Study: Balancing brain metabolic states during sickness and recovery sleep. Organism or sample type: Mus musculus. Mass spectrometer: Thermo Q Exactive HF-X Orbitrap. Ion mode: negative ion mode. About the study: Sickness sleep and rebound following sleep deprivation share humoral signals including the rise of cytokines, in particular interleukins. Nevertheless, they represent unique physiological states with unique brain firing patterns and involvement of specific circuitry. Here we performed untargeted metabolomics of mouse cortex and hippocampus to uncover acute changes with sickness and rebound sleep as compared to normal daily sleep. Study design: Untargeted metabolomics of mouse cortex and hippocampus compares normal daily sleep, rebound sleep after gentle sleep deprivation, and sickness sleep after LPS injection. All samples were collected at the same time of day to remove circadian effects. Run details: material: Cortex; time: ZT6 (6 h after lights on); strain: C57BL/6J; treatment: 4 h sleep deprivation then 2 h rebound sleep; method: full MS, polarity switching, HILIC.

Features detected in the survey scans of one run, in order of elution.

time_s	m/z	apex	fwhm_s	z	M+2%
549	261.0727	1.0e6	7	-	-
549	71.0138	5.1e5	9	-	-
550	501.0682	9.5e5	6	-	-
550	250.0097	7.8e5	6	-	-
550	98.0246	6.1e5	53	-	-
550	343.0568	5.2e5	12	-	-
550	204.0510	4.8e5	4	-	-
550	606.1572	4.0e5	6	-	-
551	184.9384	9.1e5	8	-	-
551	292.0625	6.8e5	10	-	-
551	236.9293	6.7e5	7	-	-
551	329.1118	6.6e5	6	-	-
551	382.5504	5.4e5	9	-	-
551	80.9802	5.0e5	3	-	-
551	254.6978	4.7e5	10	-	-
551	766.1086	4.0e5	7	-	-
551	505.0728	3.8e5	6	-	-
551	411.0937	3.8e5	6	-	-
551	140.9414	3.5e5	10	-	-
551	516.1568	3.4e5	4	-	-
552	147.0297	1.7e6	12	-	-
552	346.0225	8.2e5	7	-	-
552	154.0273	3.1e5	10	-	-
553	264.0406	2.9e6	8	-	-
553	178.0540	2.4e6	4	-	-
553	114.0195	1.6e6	4	-	-
553	428.0045	1.0e6	8	-	-
554	152.0117	1.6e6	8	-	-
554	244.9385	1.6e6	7	-	-
554	122.9852	1.5e6	10	-	-
554	84.0090	1.4e6	6	-	-
554	95.9617	9.3e5	9	-	-
554	82.9789	5.8e5	9	-	-
554	350.8662	3.3e5	4	-	-
554	164.9609	2.9e5	7	-	-
556	156.0301	3.1e6	4	-	-
556	204.9127	2.7e6	9	-	-
556	286.8948	2.1e6	8	-	-
556	338.0048	3.3e5	4	-	-
557	157.1233	4.3e6	16	-	-
557	439.0886	8.2e5	8	-	-
557	282.8900	8.0e5	10	-	-
557	180.8997	7.7e5	10	-	-
558	89.0436	6.5e5	4	-	-
558	130.0625	4.7e5	12	-	-
558	140.0117	4.5e5	10	-	-
558	397.1144	4.2e5	13	-	-
558	278.0045	3.9e5	10	-	-
559	160.0614	1.5e6	8	-	-
559	357.1068	5.0e5	10	-	-
559	196.0227	4.9e5	16	-	-
559	130.0479	4.9e5	10	-	-
559	207.1025	3.5e5	7	-	-
559	479.0964	3.4e5	6	-	-
560	86.5167	1.9e6	8	-	-
560	296.0303	1.2e6	9	-	-
560	132.0418	9.9e5	7	-	-
560	132.0268	9.3e5	7	-	-
560	132.0175	8.4e5	11	-	-
560	318.0123	5.4e5	8	-	-
560	84.0454	5.1e5	9	-	-
560	572.1627	4.8e5	8	-	-
560	343.0909	4.7e5	9	-	-
560	100.0403	3.7e5	10	-	-
560	264.1604	3.3e5	12	-	-
561	389.0966	1.5e6	8	-	-
561	173.3739	1.5e6	10	-	-
561	174.7111	1.5e6	11	-	-
561	175.0620	7.5e5	9	-	-
561	532.1550	6.5e5	10	-	-
561	429.1040	5.3e5	6	-	-
561	96.9930	5.2e5	10	-	-
561	152.9958	3.6e5	20	-	-
561	131.0479	3.2e5	8	-	-
561	94.9894	3.0e5	7	-	-
561	385.1282	2.9e5	8	-	-
562	349.0887	4.6e6	10	1	-
562	174.0278	2.6e6	9	-	-
562	108.0423	6.4e5	8	-	-
562	273.9660	6.3e5	9	-	-
562	307.1146	4.1e5	7	-	-
562	133.0609	4.0e5	12	-	-
562	238.9700	3.2e5	13	-	-
562	92.0474	3.2e5	8	-	-
562	362.9978	2.9e5	7	-	-
563	174.0234	4.0e6	9	-	-
563	137.0405	3.8e6	10	-	-
563	273.0380	2.1e6	9	-	-
563	74.0247	1.5e6	10	-	-
563	411.0783	8.0e5	9	-	-
563	133.0271	5.9e5	9	-	-
563	71.0137	5.1e5	6	-	-
563	425.1363	3.7e5	8	-	-
565	225.0992	4.2e6	10	1	-
565	371.0706	1.9e6	10	1	-
566	386.0621	8.3e5	4	-	-
566	205.9603	5.2e5	12	-	-
566	320.9871	3.7e5	8	-	-
567	138.0195	3.8e6	16	-	-
567	156.9460	1.9e6	16	-	-
567	368.0362	5.6e5	6	-	-
567	329.0601	3.8e5	8	-	-
568	382.1002	3.8e5	8	-	-
568	170.9884	3.3e5	9	-	-
569	84.0090	1.3e6	25	-	-
569	304.0438	9.8e5	7	-	-
569	207.0144	4.5e5	7	-	-
570	78.9590	4.1e6	7	-	-
570	156.9460	1.5e6	7	-	-
570	365.0018	6.9e5	7	-	-
570	366.9655	6.8e5	7	-	-
570	351.0058	6.6e5	7	-	-
570	346.9701	4.9e5	8	-	-
570	103.0036	4.3e5	9	-	-
571	135.0298	2.5e6	8	-	-
571	248.9836	2.4e6	9	1	4
571	300.0488	1.3e6	10	1	-
571	402.9867	1.2e6	7	-	-
571	252.9883	1.0e6	9	-	-
571	163.0733	9.6e5	15	-	-
571	212.9625	9.1e5	9	-	-
571	192.9882	5.0e5	7	-	-
571	270.9316	5.0e5	8	-	-
571	224.0233	3.8e5	7	-	-
571	382.0940	3.5e5	9	-	-
571	274.9801	3.3e5	8	-	-
571	478.0900	3.1e5	9	-	-
571	230.0222	2.9e5	12	-	-
571	247.0488	2.9e5	12	-	-
572	495.0423	4.0e6	7	1	4
572	312.9551	4.7e5	9	-	-
572	326.9608	4.2e5	10	-	-
572	659.1144	4.2e5	7	-	-
572	555.0091	3.9e5	7	-	-
572	503.0281	2.9e5	4	-	-
573	428.0264	2.4e6	8	1	-
573	274.1045	1.8e6	8	1	-
573	487.1001	1.8e6	8	1	-
573	174.0881	9.2e5	9	-	-
573	131.0825	6.5e5	8	-	-
573	211.0013	4.1e5	11	-	-
573	170.9972	3.2e5	10	-	-
573	191.0197	3.1e5	34	-	-
575	647.0651	8.0e5	7	1	-
575	405.0104	8.0e5	9	1	-
575	498.9927	4.4e5	9	-	-
575	343.0569	3.7e5	17	-	-
576	229.0118	2.8e6	9	1	-
576	401.0057	7.8e5	8	1	-
576	464.9771	3.2e5	8	-	-
577	334.1256	7.6e5	9	1	-
577	194.9057	5.7e5	23	-	-
577	341.0043	4.5e5	7	-	-
577	233.0778	2.9e5	8	-	-
578	115.0764	4.6e6	7	-	-
578	101.0607	4.3e6	31	-	-
578	73.0294	2.4e6	13	-	-
578	154.0621	8.9e5	24	-	-
578	493.0267	8.6e5	7	1	-
578	99.0087	4.9e5	11	-	-
578	103.0399	4.5e5	13	-	-
578	344.0386	3.9e5	9	-	-
578	172.9578	3.3e5	16	-	-
579	121.0294	4.2e6	27	-	-
579	171.1390	1.5e6	10	-	-
579	76.9700	5.5e5	26	-	-
579	234.9233	5.1e5	27	-	-
579	174.9468	3.3e5	11	-	-
579	250.9727	2.9e5	8	-	-
579	580.0467	2.9e5	7	-	-
580	253.0499	2.2e6	9	1	5
580	246.9680	1.2e6	9	-	-
580	258.0383	8.6e5	8	-	-
580	278.5284	7.3e5	8	2	-
580	429.0580	4.0e5	8	-	-
580	398.9553	3.0e5	8	-	-
581	78.9590	3.3e6	8	-	-
581	156.9460	1.6e6	8	-	-
581	338.9885	1.4e6	8	1	-
581	171.0411	4.2e5	7	-	-
581	268.9159	3.9e5	10	-	-
581	261.0967	3.0e5	8	-	-
582	115.0763	4.5e6	6	-	-
582	138.0196	3.9e6	12	-	-
582	103.0400	1.2e6	9	-	-
582	317.0277	1.0e6	8	1	-
582	251.0035	5.7e5	10	-	-
582	628.0568	3.2e5	9	-	-
584	275.1249	9.8e5	8	1	-
584	259.0223	8.1e5	9	-	-
584	328.9808	6.4e5	10	-	-
585	302.5334	2.1e6	9	2	-
585	247.0307	2.0e6	9	-	-
585	85.0294	7.9e5	7	-	-
585	147.0159	4.5e5	7	-	-
585	172.0251	4.2e5	10	-	-
586	101.0607	4.3e6	9	-	-
586	171.1390	1.4e6	7	-	-
586	273.0381	8.6e5	9	-	-
586	67.3431	5.7e5	9	-	-
586	147.0334	5.1e5	6	-	-
586	67.3437	3.8e5	9	-	-
586	421.0645	3.6e5	6	-	-
586	192.0179	3.4e5	7	-	-
587	613.1403	1.5e6	9	1	7
587	243.0274	7.8e5	8	-	-
587	116.9284	7.0e5	24	-	-
587	207.0145	6.9e5	18	-	-
587	637.0585	5.6e5	6	-	-
587	170.9968	3.5e5	20	-	-
587	230.1145	3.4e5	9	-	-
587	180.8998	3.2e5	30	-	-
587	280.1037	3.0e5	9	-	-
588	212.5073	1.4e6	5	-	-
588	239.0343	1.3e6	9	1	5
588	601.9866	4.9e5	7	-	-
589	503.9996	1.7e6	8	1	-
589	853.0528	1.3e6	6	1	7
589	448.0040	8.1e5	7	1	-
589	240.0183	5.8e5	8	-	-
590	346.0557	3.3e6	8	1	-
590	143.1077	3.2e6	60	-	-
590	129.0920	2.5e6	36	-	-
590	290.9676	7.5e5	8	-	-
590	106.5066	6.8e5	9	-	-
590	106.5078	5.2e5	9	-	-
591	135.0298	4.0e6	26	-	-
591	134.0471	2.6e6	9	1	-
591	166.9936	1.2e6	80	-	-
591	173.0162	1.1e6	9	2	-
591	589.0234	5.0e5	6	-	-
591	774.0705	4.9e5	7	1	-
591	103.9988	3.4e5	42	-	-
591	408.0115	3.2e5	8	-	-
593	145.0141	2.8e6	8	1	-
593	89.0244	1.2e6	16	-	-
593	207.0145	1.0e6	8	1	-
593	488.0589	7.2e5	6	-	-
594	229.0117	3.7e6	8	1	-
594	101.0243	1.3e6	35	1	-
594	303.0127	7.8e5	5	-	-
594	217.9890	6.8e5	6	-	-
594	140.0248	4.6e5	5	-	-
594	340.9975	4.1e5	6	-	-
594	351.0995	3.7e5	6	-	-
595	115.0763	4.6e6	6	-	-
595	297.9553	5.7e5	5	-	-
596	157.1233	4.1e6	33	-	-
596	138.0196	3.6e6	4	-	-
596	219.9780	8.0e5	8	-	-
596	445.0166	5.9e5	7	-	-
596	259.9705	5.9e5	6	-	-
596	377.9216	3.6e5	6	-	-
596	379.0076	3.4e5	4	-	-
597	156.9460	2.4e6	9	-	-
597	813.9590	3.5e5	3	-	-
597	715.9814	3.0e5	4	-	-
598	196.8947	2.4e6	18	-	-
598	158.9252	2.2e6	4	-	-
598	73.0294	1.9e6	29	1	-
598	335.9655	8.9e5	8	-	-
598	139.9983	5.0e5	6	-	-
598	672.9393	4.2e5	6	-	-
598	574.9617	3.7e5	4	-	-
598	770.9164	3.5e5	7	-	-
599	531.9193	9.1e5	9	-	-
599	457.8881	8.9e5	12	-	-
599	433.9422	7.0e5	8	-	-
599	176.9311	3.4e5	6	-	-
600	180.0593	3.3e6	4	1	-
600	194.9668	4.2e5	6	-	-
602	156.9459	3.0e6	4	-	-
602	333.0591	1.2e6	9	1	-
602	294.9274	5.7e5	10	-	-
602	629.8965	3.9e5	10	-	-
603	390.9003	4.4e6	10	-	-
603	91.0220	4.4e6	4	-	-
603	322.0443	3.0e6	9	1	-
603	161.0454	2.9e6	6	1	-
603	316.8689	1.0e6	11	-	-
603	488.8772	1.0e6	9	-	-
603	125.0243	1.0e6	9	-	-
603	420.0215	7.2e5	9	-	-
603	141.0192	5.3e5	9	-	-
603	80.9632	4.3e5	11	-	-
603	99.0086	4.1e5	10	-	-
603	416.8502	3.6e5	13	-	-
603	496.8631	3.5e5	9	-	-
603	586.8544	3.3e5	8	-	-
603	78.9650	3.0e5	10	-	-
604	512.8227	4.1e6	11	1	7
604	87.0087	1.4e6	9	-	-
604	610.8001	1.0e6	10	-	-
604	326.9886	5.4e5	13	-	-
604	179.0605	5.0e5	8	-	-
604	179.0367	4.8e5	9	-	-
604	298.8582	4.1e5	11	-	-
604	416.8425	4.0e5	11	-	-
604	178.9515	3.3e5	16	-	-
605	277.0328	2.5e6	9	1	-
605	115.0035	2.5e6	3	-	-
605	398.8859	9.6e5	9	-	-
605	179.0524	5.2e5	9	-	-
605	194.9695	5.0e5	10	-	-
605	202.9322	3.9e5	9	-	-
605	179.0764	3.2e5	9	-	-
606	89.0244	2.4e6	11	-	-
606	272.9335	1.7e6	15	-	-
606	84.0090	1.5e6	27	-	-
606	171.1390	1.4e6	28	-	-
606	314.9053	1.2e6	16	-	-
606	370.9103	7.9e5	10	-	-
606	112.9855	6.1e5	48	-	-
606	394.8558	6.1e5	25	-	-
606	285.0187	4.9e5	8	-	-
606	198.9178	2.9e5	27	-	-
606	397.8895	2.9e5	8	-	-
607	334.8795	2.6e6	11	1	-
607	216.9283	2.0e6	21	-	-
607	236.9026	1.1e6	12	-	-
607	308.0574	7.8e5	33	-	-
607	415.8451	6.7e5	10	-	-
607	71.0138	5.1e5	6	-	-
607	135.9450	5.1e5	15	-	-
607	321.0632	3.5e5	7	-	-
607	436.8277	3.3e5	11	-	-
608	412.8821	7.3e5	15	-	-
608	478.9218	3.0e5	7	-	-
609	91.0220	4.6e6	36	-	-
609	238.9769	1.8e6	8	-	-
609	133.0252	1.1e6	6	-	-
609	133.0091	7.2e5	9	-	-
609	72.9931	4.9e5	8	-	-
609	261.0380	3.1e5	9	-	-
611	275.0216	4.3e6	7	1	-
611	138.0195	3.9e6	15	-	-
611	230.9910	2.4e6	10	1	-
611	356.9992	2.1e6	8	1	-
611	237.9805	4.3e5	7	-	-
612	157.1233	4.1e6	41	-	-
612	89.0244	3.8e6	9	1	2
612	143.1076	3.1e6	7	-	-
612	274.0252	1.1e6	7	-	-
612	290.9813	4.9e5	6	-	-
612	132.5684	3.9e5	9	3	-
612	133.4620	3.4e5	10	-	-
612	434.9862	2.9e5	10	-	-
613	560.1403	1.1e6	9	1	-
613	231.1349	9.8e5	8	1	-
613	71.0138	9.1e5	9	-	-
613	308.9919	4.7e5	8	-	-
613	94.0379	3.3e5	83	-	-
613	316.9638	3.1e5	9	-	-
613	267.0358	3.0e5	7	-	-
614	133.0264	2.1e6	10	1	-
614	132.9859	3.8e5	9	-	-
614	252.9729	3.6e5	9	-	-
615	87.0451	3.3e6	68	-	-
615	143.1076	3.1e6	5	-	-
615	92.0216	2.9e5	83	-	-
616	221.0600	1.4e6	9	1	6
616	266.0880	3.5e5	9	-	-
617	101.0607	4.3e6	14	-	-
617	174.9469	1.3e6	16	-	-
617	133.0024	9.8e5	8	-	-
618	189.0516	5.0e5	9	-	-
620	138.0195	3.7e6	14	-	-
620	171.1390	1.3e6	18	-	-
620	168.9906	1.2e6	8	-	-
621	87.0451	3.0e6	52	-	-
621	254.9132	2.8e6	16	-	-
621	289.0329	2.8e6	9	1	-
621	387.0098	4.2e5	8	-	-
622	174.9471	1.6e6	25	-	-
622	207.0145	1.2e6	10	1	-
622	205.0352	8.6e5	10	1	-
622	314.8801	5.1e5	15	-	-
622	535.0373	4.2e5	12	1	-
623	319.0434	1.7e6	9	1	-
623	116.9284	6.2e5	10	-	-
625	135.0298	4.0e6	12	1	-
625	80.9747	6.9e5	7	-	-
626	282.0201	1.1e6	9	2	-
626	152.9862	3.2e5	12	-	-
626	587.0299	3.1e5	8	-	-
629	84.0090	1.7e6	18	-	-
629	116.9284	9.4e5	7	-	-
629	115.0036	5.2e5	16	-	-
629	289.1153	4.9e5	8	-	-
629	241.0119	4.5e5	9	-	-
630	134.0472	7.4e5	7	1	-
630	265.1478	3.9e5	31	1	-
631	625.9479	3.0e5	11	-	-
632	429.0875	2.1e6	9	1	8
632	426.0222	1.5e6	8	1	-
632	527.9579	1.1e6	8	1	12
632	263.4752	7.8e5	8	2	-
632	527.9703	6.1e5	9	1	-
632	252.4906	5.1e5	8	-	-
633	143.1076	3.0e6	15	-	-
